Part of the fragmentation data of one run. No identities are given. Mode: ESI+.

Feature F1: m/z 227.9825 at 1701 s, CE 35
big peaks, 30-100%: 186.8472. mid-size peaks, 5-30%: 209.0341.

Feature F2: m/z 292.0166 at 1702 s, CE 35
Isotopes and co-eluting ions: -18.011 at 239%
big peaks, 30-100%: 273.2411; 274.0817. mid-size peaks, 5-30%: 129.0726; 143.0787; 212.9679; 232.7369; 245.2307; 246.8662; 250.9709; 263.8715.

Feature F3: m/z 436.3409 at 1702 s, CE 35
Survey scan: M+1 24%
big peaks, 30-100%: 391.0122. mid-size peaks, 5-30%: 390.4119. small peaks, 0-5%: 149.0175.

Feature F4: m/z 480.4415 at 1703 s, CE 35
big peaks, 30-100%: 394.9377; 433.9049; 434.8875; 436.0957; 462.2819. mid-size peaks, 5-30%: 305.9052; 318.8480; 426.0284; 438.8381; 459.9433.

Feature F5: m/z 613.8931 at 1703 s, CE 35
big peaks, 30-100%: 412.2919; 413.0887; 490.0962; 519.5013; 532.4305; 572.8284; 578.3203; 595.2582; 596.9970. mid-size peaks, 5-30%: 356.3191.

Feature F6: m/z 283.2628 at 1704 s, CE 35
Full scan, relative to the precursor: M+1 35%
big peaks, 30-100%: 265.1885. mid-size peaks, 5-30%: 94.9680; 96.9674; 109.0428; 135.0601; 137.0084; 149.0735; 151.0517; 191.0032; 237.1121.

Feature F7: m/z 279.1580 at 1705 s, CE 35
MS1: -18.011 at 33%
big peaks, 30-100%: 149.0240; 204.7787. mid-size peaks, 5-30%: 166.9211; 237.7690; 261.0601. small peaks, 0-5%: 94.8931; 222.9490; 243.2264.

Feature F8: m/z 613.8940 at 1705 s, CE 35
big peaks, 30-100%: 359.2805; 417.9335; 467.3988; 484.1556; 500.9412; 529.7923; 555.0472.

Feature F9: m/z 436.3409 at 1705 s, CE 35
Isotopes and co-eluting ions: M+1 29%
big peaks, 30-100%: 392.1216. mid-size peaks, 5-30%: 391.2360. small peaks, 0-5%: 148.9001; 279.0789; 420.6670.

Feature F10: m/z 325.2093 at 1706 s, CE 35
big peaks, 30-100%: 268.1171; 269.2505. small peaks, 0-5%: 213.0589; 280.0515; 307.2322.

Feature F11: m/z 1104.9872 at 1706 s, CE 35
big peaks, 30-100%: 1016.7919.

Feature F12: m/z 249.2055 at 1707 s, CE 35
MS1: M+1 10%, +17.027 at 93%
big peaks, 30-100%: 172.9767. mid-size peaks, 5-30%: 100.8743; 117.0023; 174.9144; 231.1035.

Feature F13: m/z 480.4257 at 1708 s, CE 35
big peaks, 30-100%: 408.8629; 453.1315; 456.8166; 461.8907; 462.9208. mid-size peaks, 5-30%: 439.2145.

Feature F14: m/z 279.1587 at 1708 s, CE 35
big peaks, 30-100%: 204.8486. mid-size peaks, 5-30%: 149.0073; 166.9262; 237.8186; 261.0876. small peaks, 0-5%: 243.1630.

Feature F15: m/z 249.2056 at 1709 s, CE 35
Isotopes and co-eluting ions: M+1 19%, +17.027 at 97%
big peaks, 30-100%: 114.8421; 172.9825. mid-size peaks, 5-30%: 116.9608; 174.8662; 230.9523. small peaks, 0-5%: 100.9742.

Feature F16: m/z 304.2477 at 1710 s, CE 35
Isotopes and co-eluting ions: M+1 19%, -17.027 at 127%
big peaks, 30-100%: 262.7985; 286.2974; 286.9808. mid-size peaks, 5-30%: 111.0112; 199.0807; 257.9485; 280.8652. small peaks, 0-5%: 194.1270; 223.0315; 245.2386.

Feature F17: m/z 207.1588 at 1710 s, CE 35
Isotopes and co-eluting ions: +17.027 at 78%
big peaks, 30-100%: 132.9206; 150.9621. mid-size peaks, 5-30%: 88.8824; 144.9905; 189.0900. small peaks, 0-5%: 107.0030; 122.9110; 191.0430.

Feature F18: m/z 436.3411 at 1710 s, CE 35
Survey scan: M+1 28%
big peaks, 30-100%: 391.9313. mid-size peaks, 5-30%: 390.8361. small peaks, 0-5%: 418.9601.

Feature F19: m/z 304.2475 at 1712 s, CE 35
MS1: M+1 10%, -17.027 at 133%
big peaks, 30-100%: 262.8698; 286.1875; 286.8850. mid-size peaks, 5-30%: 198.8755; 258.7777; 262.2502. small peaks, 0-5%: 263.8300; 267.9472.

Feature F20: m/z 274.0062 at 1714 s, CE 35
big peaks, 30-100%: 161.0807; 177.9124; 189.2437; 211.0708; 215.1682; 228.0786; 232.2540; 232.9902; 255.2302; 256.1262.

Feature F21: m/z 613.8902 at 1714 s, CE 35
big peaks, 30-100%: 554.1171; 590.3181; 595.7886; 597.7964. mid-size peaks, 5-30%: 541.7010; 567.2814; 571.0471.

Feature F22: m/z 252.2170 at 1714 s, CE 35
big peaks, 30-100%: 207.1291. mid-size peaks, 5-30%: 211.0318; 234.0537. small peaks, 0-5%: 235.2319.

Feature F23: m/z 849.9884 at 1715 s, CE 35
big peaks, 30-100%: 803.6782; 829.8315; 835.4356.

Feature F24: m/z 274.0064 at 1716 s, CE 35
big peaks, 30-100%: 149.1558; 211.0001; 232.8818; 255.1335; 255.9229. mid-size peaks, 5-30%: 81.0680; 151.1049; 217.0037; 228.1145; 228.8363.

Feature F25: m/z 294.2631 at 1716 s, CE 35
big peaks, 30-100%: 248.9891. small peaks, 0-5%: 275.7762.

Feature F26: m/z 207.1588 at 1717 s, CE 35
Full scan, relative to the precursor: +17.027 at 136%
big peaks, 30-100%: 133.0190; 151.0756. mid-size peaks, 5-30%: 88.9997; 145.0592; 189.1106.

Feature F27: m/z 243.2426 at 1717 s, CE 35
big peaks, 30-100%: 198.1716; 225.0225. mid-size peaks, 5-30%: 122.9972; 193.1222; 197.1564; 201.0076; 201.8923; 207.0464. small peaks, 0-5%: 171.0775; 173.0026.

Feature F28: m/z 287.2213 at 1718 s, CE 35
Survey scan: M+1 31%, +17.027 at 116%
big peaks, 30-100%: 174.9254; 268.9975. mid-size peaks, 5-30%: 111.1026; 133.1279; 199.0578; 222.9890; 241.1109; 246.0694; 269.9560; 270.9705.

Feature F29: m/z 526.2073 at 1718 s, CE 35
big peaks, 30-100%: 479.8079; 489.9553; 504.2928; 508.4455. mid-size peaks, 5-30%: 413.6945.

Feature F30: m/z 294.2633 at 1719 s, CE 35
big peaks, 30-100%: 249.1161. small peaks, 0-5%: 252.8264.

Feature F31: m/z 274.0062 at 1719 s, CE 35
big peaks, 30-100%: 163.0779; 201.2014; 214.8686; 229.0921; 232.7998; 246.1756; 256.2802; 258.9840. mid-size peaks, 5-30%: 108.9070; 243.9451.

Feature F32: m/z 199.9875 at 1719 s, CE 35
big peaks, 30-100%: 158.8603. mid-size peaks, 5-30%: 182.0432. small peaks, 0-5%: 112.0025; 183.1079.

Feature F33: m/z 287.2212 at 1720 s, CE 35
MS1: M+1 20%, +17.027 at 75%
big peaks, 30-100%: 174.8968; 223.0031; 225.0485; 269.0975. mid-size peaks, 5-30%: 125.0300; 228.7755; 231.0169; 240.8805; 269.9763; 270.9984.

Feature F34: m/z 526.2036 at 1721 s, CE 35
big peaks, 30-100%: 287.0579; 411.3152; 467.8260; 484.6888; 508.9948; 511.2535. mid-size peaks, 5-30%: 410.0557; 422.1909; 429.7274.

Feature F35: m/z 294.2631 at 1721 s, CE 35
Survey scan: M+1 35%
big peaks, 30-100%: 249.0591. small peaks, 0-5%: 276.0843.

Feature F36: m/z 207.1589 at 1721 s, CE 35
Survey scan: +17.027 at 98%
big peaks, 30-100%: 133.0122; 145.1237; 151.0748. mid-size peaks, 5-30%: 89.0379; 189.0643.

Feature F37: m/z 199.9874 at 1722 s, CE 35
big peaks, 30-100%: 158.9681. small peaks, 0-5%: 82.9458; 97.0433; 110.9402; 182.0012; 183.0664.

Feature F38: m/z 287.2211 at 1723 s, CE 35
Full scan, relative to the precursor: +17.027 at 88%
big peaks, 30-100%: 174.9914; 199.0919; 246.0302; 269.0382; 271.0279. mid-size peaks, 5-30%: 125.0513; 189.0494; 223.2185; 227.2154; 269.9038.

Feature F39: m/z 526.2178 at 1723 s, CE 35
big peaks, 30-100%: 249.8310; 380.3937; 437.0983; 482.9169; 507.8770; 518.5965. mid-size peaks, 5-30%: 418.2771; 438.9636; 441.0061; 500.9528.

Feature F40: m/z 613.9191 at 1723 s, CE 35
big peaks, 30-100%: 595.6985; 597.3471; 603.4359. mid-size peaks, 5-30%: 191.0367; 269.8369; 358.8678; 572.7970.

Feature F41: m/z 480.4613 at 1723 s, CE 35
big peaks, 30-100%: 417.2498; 438.6512; 462.0315; 468.7569. mid-size peaks, 5-30%: 227.1566; 283.1342; 341.0038; 433.6997; 451.1360.

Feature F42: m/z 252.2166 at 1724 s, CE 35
big peaks, 30-100%: 207.0260. mid-size peaks, 5-30%: 210.9957; 234.1166. small peaks, 0-5%: 151.0094; 176.0787; 228.9986; 234.9662.

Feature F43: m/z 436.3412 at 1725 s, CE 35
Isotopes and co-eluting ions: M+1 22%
big peaks, 30-100%: 391.0412. small peaks, 0-5%: 149.0374.

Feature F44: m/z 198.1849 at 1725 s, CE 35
big peaks, 30-100%: 68.9262; 80.9897; 83.0090; 92.9435; 94.9469; 97.0233; 99.9941; 106.9795; 114.0096; 121.1017.

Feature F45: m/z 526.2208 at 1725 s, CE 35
big peaks, 30-100%: 435.8029; 462.9723; 484.9236; 506.1536; 507.7988; 509.0551; 511.8881. mid-size peaks, 5-30%: 373.3994; 428.1044; 491.3829.

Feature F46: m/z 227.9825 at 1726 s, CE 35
big peaks, 30-100%: 186.8318. small peaks, 0-5%: 209.0518.

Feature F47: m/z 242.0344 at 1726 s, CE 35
big peaks, 30-100%: 200.8162. mid-size peaks, 5-30%: 205.0688; 223.0550; 224.0648. small peaks, 0-5%: 81.0495; 196.0663; 197.1235; 197.9443; 199.0158.

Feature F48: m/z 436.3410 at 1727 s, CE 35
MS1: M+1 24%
big peaks, 30-100%: 390.9813. mid-size peaks, 5-30%: 390.3296. small peaks, 0-5%: 149.0545.

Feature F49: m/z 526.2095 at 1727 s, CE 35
big peaks, 30-100%: 428.4498; 483.2485; 498.0297; 507.8786. mid-size peaks, 5-30%: 294.1709; 464.8365; 479.8198; 500.6805.

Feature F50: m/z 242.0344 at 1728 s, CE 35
big peaks, 30-100%: 200.8361. mid-size peaks, 5-30%: 108.9921; 120.8556; 127.0148; 195.9777; 197.1257; 205.1878; 223.2274; 224.1726; 225.1733.

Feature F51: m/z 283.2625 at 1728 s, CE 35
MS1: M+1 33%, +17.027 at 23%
big peaks, 30-100%: 247.2693; 265.1628. mid-size peaks, 5-30%: 83.0395; 94.9451; 108.9860; 121.0237; 123.1519; 134.9931; 149.0384; 163.0984.

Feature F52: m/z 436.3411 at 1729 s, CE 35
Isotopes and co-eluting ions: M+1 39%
big peaks, 30-100%: 391.1359. mid-size peaks, 5-30%: 390.4129. small peaks, 0-5%: 148.8705; 279.0166.

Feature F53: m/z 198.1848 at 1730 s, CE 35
big peaks, 30-100%: 68.9903; 80.9950; 82.9059; 93.0162; 94.9964; 97.0318; 107.0779; 114.0154; 121.0416. mid-size peaks, 5-30%: 128.0781.

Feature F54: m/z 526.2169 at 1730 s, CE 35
big peaks, 30-100%: 393.0242; 397.3616; 440.2248; 466.2040; 480.2234; 485.2036; 501.9349; 507.1323.

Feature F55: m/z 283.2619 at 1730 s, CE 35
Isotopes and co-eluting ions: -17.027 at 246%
big peaks, 30-100%: 247.2251; 265.2253. mid-size peaks, 5-30%: 95.0222; 109.1036; 121.0797; 123.1271; 135.0683; 149.0917; 163.1193; 267.0385.

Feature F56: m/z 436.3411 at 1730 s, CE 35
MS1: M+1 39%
big peaks, 30-100%: 391.9210. mid-size peaks, 5-30%: 390.9762. small peaks, 0-5%: 419.0133.

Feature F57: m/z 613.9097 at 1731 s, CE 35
big peaks, 30-100%: 287.1655; 357.3978; 505.2544; 551.9374; 558.7992; 567.5110; 605.3752. mid-size peaks, 5-30%: 358.3465; 564.2519; 595.9672.

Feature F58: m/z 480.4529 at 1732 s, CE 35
big peaks, 30-100%: 152.1565; 389.0725; 421.0536; 434.3026; 434.9937; 439.1549; 460.0668. mid-size peaks, 5-30%: 392.7334; 409.0042; 462.0636.

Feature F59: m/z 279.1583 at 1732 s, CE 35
big peaks, 30-100%: 149.0137; 204.8756. mid-size peaks, 5-30%: 166.9738; 221.1451; 237.7669; 261.1924. small peaks, 0-5%: 201.1309.

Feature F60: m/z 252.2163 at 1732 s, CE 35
big peaks, 30-100%: 207.0306. mid-size peaks, 5-30%: 210.8424; 233.9338. small peaks, 0-5%: 234.9608.

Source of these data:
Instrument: LTQ-FT (Thermo Fisher Scientific)
This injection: blank or medium control
Project: LC-MS analysis of parsley
